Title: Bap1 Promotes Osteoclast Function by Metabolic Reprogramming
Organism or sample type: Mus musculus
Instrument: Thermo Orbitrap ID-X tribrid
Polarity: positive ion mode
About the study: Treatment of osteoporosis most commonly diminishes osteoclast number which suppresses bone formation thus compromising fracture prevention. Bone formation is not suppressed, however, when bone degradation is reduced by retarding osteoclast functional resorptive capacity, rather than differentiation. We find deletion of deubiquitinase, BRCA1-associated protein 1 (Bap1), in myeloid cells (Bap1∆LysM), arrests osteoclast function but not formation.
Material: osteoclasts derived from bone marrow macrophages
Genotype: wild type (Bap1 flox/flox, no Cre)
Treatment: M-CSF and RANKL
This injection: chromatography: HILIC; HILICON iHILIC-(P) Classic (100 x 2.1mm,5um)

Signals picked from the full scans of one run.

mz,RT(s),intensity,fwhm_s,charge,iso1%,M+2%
405.010,538,5.0e4,10,-,-,-
271.687,538,4.2e4,15,2,30,-
344.721,538,2.5e4,15,-,-,-
529.091,538,2.2e4,11,-,-,-
292.692,538,1.4e4,11,-,-,-
427.254,538,1.4e4,10,-,-,-
239.149,538,1.3e4,65,-,-,-
258.187,538,1.2e4,27,-,-,-
473.264,538,8.5e3,159,-,-,-
143.118,538,6.1e3,21,-,-,-
710.222,538,5.7e3,25,-,-,-
307.685,540,1.3e5,11,2,30,-
598.068,540,1.0e5,10,1,21,-
175.144,540,6.0e4,13,-,-,-
539.297,540,2.3e4,11,2,55,-
581.042,540,2.1e4,10,-,-,-
730.583,540,1.8e4,10,-,-,-
529.291,540,1.7e4,11,-,-,-
380.215,540,1.3e4,21,-,-,-
757.005,540,1.3e4,10,-,-,-
125.082,540,1.1e4,113,-,-,-
731.184,540,9.0e3,19,-,-,-
244.191,540,8.9e3,122,-,-,-
172.116,540,7.8e3,71,-,-,-
609.320,540,7.6e3,17,-,-,-
728.186,540,7.0e3,23,-,-,-
581.992,540,6.9e3,11,-,-,-
279.690,540,6.1e3,11,-,-,-
530.366,540,6.1e3,13,-,-,-
312.179,542,1.7e4,13,-,-,-
199.181,542,6.4e3,74,-,-,-
329.703,542,6.3e3,25,-,-,-
913.227,542,6.2e3,11,-,-,-
76.076,544,1.7e5,10,-,-,-
117.102,544,1.7e5,13,1,4,-
100.076,544,6.8e4,23,-,-,-
499.080,544,1.4e4,8,-,-,-
730.983,544,1.2e4,15,-,-,-
730.382,544,7.2e3,15,-,-,-
674.723,544,6.9e3,40,-,-,-
234.206,544,6.2e3,95,-,-,-
709.792,544,5.8e3,23,-,-,-
459.617,546,2.1e4,8,-,-,-
710.078,546,1.1e4,11,-,-,-
99.092,546,1.1e4,68,-,-,-
300.197,546,9.8e3,15,-,-,-
572.376,546,9.3e3,23,-,-,-
103.955,546,9.1e3,78,-,-,-
345.201,546,7.9e3,17,-,-,-
168.077,546,7.8e3,53,-,-,-
368.228,546,7.7e3,19,-,-,-
276.169,546,7.0e3,13,-,-,-
298.697,546,6.4e3,21,-,-,-
336.213,546,6.3e3,25,-,-,-
102.128,548,9.2e4,51,-,-,-
130.109,548,7.1e4,47,-,-,-
608.356,548,1.5e4,15,-,-,-
730.784,548,1.4e4,17,-,-,-
321.913,548,1.4e4,27,-,-,-
238.024,548,8.7e3,8,-,-,-
392.240,548,8.1e3,17,-,-,-
444.270,548,6.5e3,15,-,-,-
138.091,549,1.7e5,17,-,-,-
76.076,549,1.3e5,11,-,-,-
164.128,549,3.1e4,17,-,-,-
123.040,549,2.7e4,206,-,-,-
286.692,549,2.2e4,21,-,-,-
287.687,549,1.3e4,19,-,-,-
264.168,549,1.2e4,13,-,-,-
272.676,549,1.2e4,21,-,-,-
191.104,549,1.0e4,95,-,-,-
413.988,549,1.0e4,10,-,-,-
141.066,549,9.5e3,40,-,-,-
300.695,549,8.5e3,8,-,-,-
283.175,549,6.6e3,38,-,-,-
125.090,549,6.2e3,46,-,-,-
315.194,551,2.9e4,8,2,31,-
73.076,551,2.0e4,34,-,-,-
309.190,551,2.0e4,23,-,-,-
301.152,551,1.2e4,13,-,-,-
614.772,551,9.8e3,25,-,-,-
102.091,551,9.6e3,27,-,-,-
143.082,551,7.7e3,61,-,-,-
310.187,551,7.1e3,10,-,-,-
186.112,551,6.5e3,78,-,-,-
321.203,553,9.7e3,13,-,-,-
308.195,553,8.8e3,21,-,-,-
204.147,553,8.5e3,11,-,-,-
349.209,553,7.0e3,27,-,-,-
160.087,553,6.8e3,15,-,-,-
459.329,553,6.2e3,15,-,-,-
123.055,555,1.5e5,11,-,-,-
198.953,555,7.3e4,106,-,-,-
349.713,555,2.8e4,11,2,31,-
189.135,555,1.6e4,23,-,-,-
302.195,555,1.1e4,25,-,-,-
388.292,555,1.0e4,15,-,-,-
596.809,555,9.6e3,84,-,-,-
300.700,555,9.5e3,21,-,-,-
280.674,555,8.0e3,15,-,-,-
307.205,555,7.8e3,19,-,-,-
343.203,555,7.6e3,13,-,-,-
366.532,555,6.6e3,13,-,-,-
487.760,555,6.6e3,13,-,-,-
449.759,555,6.5e3,10,-,-,-
97.991,555,5.7e3,30,-,-,-
132.077,557,1.9e5,29,-,-,-
130.109,557,8.3e4,15,-,-,-
374.917,557,6.4e4,124,-,-,-
254.161,557,6.0e4,17,1,14,-
151.626,557,2.6e4,11,-,-,-
127.087,557,1.8e4,80,-,-,-
110.060,557,1.3e4,165,-,-,-
374.905,557,1.2e4,97,-,-,-
417.246,557,1.2e4,13,-,-,-
485.345,557,8.2e3,13,-,-,-
194.118,557,7.8e3,30,-,-,-
330.705,557,7.7e3,44,-,-,-
343.701,557,7.6e3,15,-,-,-
565.820,557,7.5e3,11,-,-,-
108.068,557,7.4e3,89,-,-,-
337.203,557,7.2e3,21,-,-,-
305.693,557,6.2e3,10,-,-,-
155.107,557,5.7e3,25,-,-,-
162.128,557,5.6e3,136,-,-,-
416.873,559,2.2e4,111,-,-,-
244.171,559,2.1e4,27,2,35,-
259.668,559,1.8e4,13,-,-,-
393.732,559,1.8e4,10,2,36,-
273.684,559,1.1e4,15,-,-,-
243.176,559,1.0e4,17,-,-,-
100.051,559,7.9e3,94,-,-,-
424.740,559,6.7e3,8,-,-,-
173.128,559,6.1e3,90,-,-,-
328.696,561,5.8e4,11,2,23,-
257.671,561,4.9e4,19,-,-,-
387.217,561,2.5e4,15,2,33,-
314.195,561,2.0e4,13,-,-,-
295.685,561,2.0e4,13,-,-,-
266.160,561,1.2e4,17,-,-,-
514.335,561,9.5e3,30,-,-,-
308.693,561,6.9e3,15,-,-,-
150.091,561,6.3e3,190,-,-,-
123.055,563,1.5e5,6,-,-,-
293.177,563,1.1e5,17,2,30,-
159.113,563,1.5e4,289,-,-,-
265.674,563,7.9e3,25,-,-,-
306.198,563,7.8e3,23,-,-,-
278.172,563,7.7e3,21,-,-,-
214.647,565,4.0e4,13,2,19,-
491.266,565,8.6e3,11,-,-,-
189.160,567,1.8e5,6,1,12,-
146.980,567,1.6e5,57,-,-,-
369.250,567,1.3e5,13,1,20,-
99.055,567,4.1e4,203,-,-,-
292.698,567,2.6e4,11,-,-,-
236.938,567,2.1e4,120,-,-,-
301.187,567,1.3e4,11,-,-,-
416.298,567,1.0e4,23,-,-,-
315.172,567,9.0e3,17,-,-,-
530.330,567,8.7e3,15,-,-,-
712.670,567,7.9e3,8,-,-,-
366.199,567,7.8e3,15,-,-,-
237.911,567,7.5e3,84,-,-,-
126.103,567,6.9e3,53,-,-,-
139.050,567,6.9e3,80,-,-,-
127.050,567,6.8e3,101,-,-,-
523.018,567,6.5e3,11,-,-,-
750.790,567,5.7e3,34,-,-,-
465.293,567,5.6e3,13,-,-,-
138.091,569,2.1e5,23,1,8,-
123.055,569,1.6e5,11,-,-,-
185.128,569,3.6e4,11,2,16,-
265.668,569,2.2e4,27,-,-,-
208.653,569,2.0e4,21,2,32,-
300.677,569,1.6e4,11,-,-,-
130.086,569,1.4e4,25,-,-,-
408.732,569,1.2e4,10,-,-,-
257.179,569,1.2e4,25,-,-,-
236.653,569,9.6e3,15,-,-,-
490.764,569,8.4e3,17,-,-,-
288.179,569,8.1e3,19,-,-,-
445.313,569,7.9e3,25,-,-,-
319.709,569,7.8e3,25,-,-,-
103.131,569,7.5e3,17,-,-,-
103.087,569,5.8e3,34,-,-,-
241.155,569,5.8e3,86,-,-,-
179.128,570,5.5e4,11,2,18,-
338.198,570,3.6e4,23,2,34,-
572.863,570,1.9e4,111,-,-,-
272.682,570,1.3e4,17,-,-,-
357.698,570,7.0e3,11,-,-,-
359.193,570,5.9e3,13,-,-,-
126.091,570,5.8e3,73,-,-,-
161.096,570,5.8e3,32,-,-,-
442.870,570,5.7e3,71,-,-,-
228.170,570,5.6e3,8,-,-,-
115.087,572,2.0e5,51,-,-,-
130.109,572,1.1e5,10,-,-,-
604.384,572,4.9e4,8,-,-,-
258.174,572,2.2e4,19,-,-,-
293.189,572,1.6e4,27,-,-,-
154.123,572,9.7e3,193,-,-,-
88.087,572,7.4e3,34,-,-,-
680.481,572,7.2e3,29,-,-,-
155.081,572,6.6e3,54,-,-,-
176.093,574,7.3e4,280,-,-,-
273.671,574,6.3e4,15,2,19,-
273.174,574,3.0e4,17,-,-,-
574.827,574,1.3e4,67,-,-,-
283.164,574,1.3e4,36,-,-,-
302.835,574,1.0e4,13,-,-,-
314.200,574,9.8e3,19,-,-,-
302.182,574,9.6e3,19,-,-,-
223.157,574,9.2e3,23,-,-,-
411.240,574,8.2e3,13,-,-,-
100.039,574,8.2e3,94,-,-,-
271.182,574,7.5e3,25,-,-,-
105.070,574,7.3e3,67,-,-,-
545.341,574,7.1e3,17,-,-,-
135.067,574,6.9e3,92,-,-,-
244.663,574,6.9e3,23,-,-,-
250.171,574,6.9e3,29,-,-,-
87.055,574,6.4e3,17,-,-,-
228.656,576,1.4e4,13,-,-,-
374.276,576,1.1e4,15,-,-,-
444.238,576,8.7e3,15,-,-,-
286.182,578,2.8e4,19,2,49,-
258.666,578,8.1e3,36,-,-,-
296.171,578,6.2e3,25,-,-,-
130.109,580,1.5e5,11,1,4,-
264.666,580,7.1e4,19,2,24,-
328.198,580,2.6e4,13,3,50,-
278.664,580,2.1e4,11,2,33,-
128.082,580,1.4e4,127,-,-,-
307.174,580,1.3e4,11,-,-,-
237.163,580,1.2e4,25,-,-,-
254.948,580,9.3e3,107,-,-,-
491.793,580,9.0e3,10,2,66,-
243.158,580,8.9e3,11,-,-,-
199.132,580,8.4e3,10,-,-,-
203.183,580,7.4e3,90,-,-,-
271.674,580,6.9e3,33,-,-,-
382.903,580,6.7e3,67,-,-,-
287.177,580,6.6e3,13,-,-,-
354.201,580,5.9e3,11,-,-,-
94.065,580,5.9e3,50,-,-,-
353.939,580,5.6e3,15,-,-,-
137.071,582,1.5e5,15,1,7,-
201.645,582,1.9e4,15,-,-,-
126.077,582,8.1e3,99,-,-,-
193.132,582,6.7e3,19,-,-,-
156.102,582,5.8e3,40,-,-,-
133.097,584,9.1e4,13,-,-,-
222.656,584,6.6e4,27,2,18,-
74.060,584,1.7e4,178,-,-,-
276.930,584,1.6e4,101,-,-,-
252.150,584,1.3e4,13,-,-,-
279.671,584,7.9e3,17,-,-,-
288.679,584,7.4e3,15,-,-,-
109.101,584,7.0e3,86,-,-,-
188.070,584,6.2e3,92,-,-,-
138.091,586,1.8e5,29,-,-,-
116.071,586,8.1e4,19,1,6,-
244.651,586,1.3e4,19,-,-,-
327.433,586,9.4e3,19,-,-,-
318.682,586,8.8e3,13,-,-,-
344.198,586,8.5e3,6,-,-,-
443.298,586,7.8e3,31,-,-,-
186.124,586,6.5e3,63,-,-,-
84.056,586,6.3e3,61,-,-,-
134.081,586,5.8e3,34,-,-,-
128.107,586,5.7e3,38,-,-,-
173.479,588,1.8e4,25,-,-,-
498.762,588,1.4e4,19,2,42,-
70.065,588,1.3e4,21,-,-,-
293.669,588,1.0e4,13,-,-,-
340.204,588,8.6e3,23,-,-,-
332.843,588,7.8e3,15,-,-,-
266.171,588,5.9e3,40,-,-,-
255.098,590,4.4e4,15,1,12,-
264.679,590,1.7e4,17,2,34,-
141.114,590,1.3e4,8,-,-,-
228.145,590,7.7e3,12,-,-,-
113.107,590,6.3e3,115,-,-,-
224.950,590,5.9e3,54,-,-,-
264.899,590,5.8e3,65,-,-,-
237.145,591,1.4e4,19,-,-,-
133.063,591,6.9e3,21,-,-,-
222.152,591,5.7e3,21,-,-,-
88.112,593,4.3e4,13,-,-,-
352.706,593,1.2e4,25,2,42,-
401.879,593,6.4e3,35,-,-,-
142.098,593,6.2e3,38,-,-,-
121.101,593,5.9e3,105,-,-,-
245.161,595,2.4e4,21,-,-,-
160.076,595,1.4e4,31,-,-,-
417.282,595,1.1e4,21,-,-,-
137.096,595,8.2e3,111,-,-,-
111.080,595,7.7e3,34,-,-,-
676.712,595,6.6e3,40,-,-,-
97.991,595,6.3e3,56,-,-,-
432.238,595,5.7e3,75,-,-,-
161.128,597,7.4e4,13,-,-,-
144.102,597,2.4e4,13,-,-,-
189.135,597,2.1e4,12,-,-,-
302.692,597,9.9e3,21,-,-,-
139.087,597,8.3e3,133,-,-,-
230.150,597,8.2e3,31,-,-,-
215.648,597,8.1e3,27,-,-,-
459.293,597,5.6e3,25,-,-,-
146.980,599,1.6e5,8,-,-,-
85.076,599,1.4e4,94,-,-,-
208.653,599,1.3e4,25,-,-,-
133.063,599,8.5e3,25,-,-,-
91.029,601,4.8e4,111,-,-,-
236.155,601,3.6e4,19,2,26,-
243.145,601,1.1e4,17,-,-,-
594.845,601,9.1e3,94,-,-,-
291.677,601,8.2e3,19,-,-,-
161.082,601,5.8e3,99,-,-,-
136.062,603,6.1e4,15,-,-,-
246.181,605,1.8e5,11,1,10,-
223.148,605,1.5e5,17,2,20,-
214.634,605,2.6e4,15,-,-,-
112.087,605,1.7e4,223,-,-,-
144.981,605,1.6e4,25,-,-,-
243.151,605,6.7e3,13,-,-,-
130.109,607,8.1e4,23,1,4,-
171.113,607,6.4e4,96,-,-,-
445.288,607,1.7e4,17,-,-,-
206.154,607,7.5e3,44,-,-,-
419.261,607,6.0e3,17,-,-,-
346.245,609,1.8e4,17,-,-,-
317.193,609,1.3e4,17,-,-,-
128.954,609,1.2e4,69,-,-,-
258.156,609,1.0e4,19,-,-,-
216.140,609,6.8e3,27,-,-,-
418.881,611,1.7e4,78,-,-,-
228.637,611,1.4e4,15,-,-,-
260.148,611,1.1e4,17,-,-,-
444.379,611,1.0e4,111,-,-,-
440.863,611,7.0e3,75,-,-,-
215.136,611,5.8e3,15,-,-,-
115.087,613,1.9e5,46,-,-,-
475.299,613,1.6e4,17,-,-,-
273.653,613,6.3e3,13,-,-,-
138.091,614,2.0e5,23,-,-,-
238.153,614,9.6e4,17,2,20,-
124.087,614,6.2e4,33,-,-,-
88.112,614,4.6e4,10,1,6,-
202.180,614,4.5e4,336,-,-,-
284.177,614,1.6e4,19,-,-,-
372.260,614,1.4e4,17,-,-,-
636.799,616,8.2e3,15,-,-,-
306.852,616,6.9e3,12,-,-,-
262.888,618,9.9e4,12,-,-,-
433.897,618,5.5e4,12,-,-,-
438.852,618,3.4e4,12,-,-,-
284.870,618,2.7e4,12,-,-,-
460.834,618,2.0e4,12,-,-,-
592.834,618,1.7e4,12,-,-,-
614.816,618,1.7e4,13,-,-,-
514.858,618,1.6e4,10,-,-,-
366.193,618,1.5e4,12,2,50,-
274.959,618,1.5e4,12,-,-,-
259.937,618,1.1e4,12,-,-,-
673.796,618,1.0e4,8,-,-,-
475.854,618,9.9e3,13,-,-,-
482.816,618,9.0e3,10,-,-,-
519.814,618,8.5e3,8,-,-,-
609.861,618,6.8e3,10,-,-,-
278.862,618,6.5e3,10,-,-,-
102.128,620,8.1e4,46,-,-,-
147.113,620,6.7e4,10,-,-,-
132.077,620,6.4e4,10,-,-,-
325.161,620,3.5e4,13,1,13,-
108.081,620,6.8e3,79,-,-,-
279.915,620,5.7e3,12,-,-,-
162.112,620,5.6e3,29,-,-,-
115.087,622,1.5e5,6,-,-,-
130.086,624,1.7e5,8,1,8,-
84.081,624,1.0e5,8,1,8,-
562.976,624,1.1e4,10,-,-,-
408.994,624,8.9e3,15,-,-,-
584.959,624,8.6e3,12,-,-,-
387.012,624,8.5e3,8,-,-,-
250.941,624,6.1e3,69,-,-,-
146.980,626,1.2e5,15,-,-,-
499.041,626,2.2e4,13,-,-,-
263.166,626,1.7e4,12,-,-,-
696.987,626,8.0e3,17,-,-,-
675.005,626,7.4e3,13,-,-,-
231.145,626,7.3e3,13,-,-,-
245.148,626,6.0e3,12,-,-,-
84.081,628,1.9e5,12,1,4,-
138.091,628,1.8e5,12,-,-,-
102.128,628,6.4e4,12,-,-,-
148.116,628,5.6e4,12,-,-,-
345.059,628,3.2e4,13,-,-,-
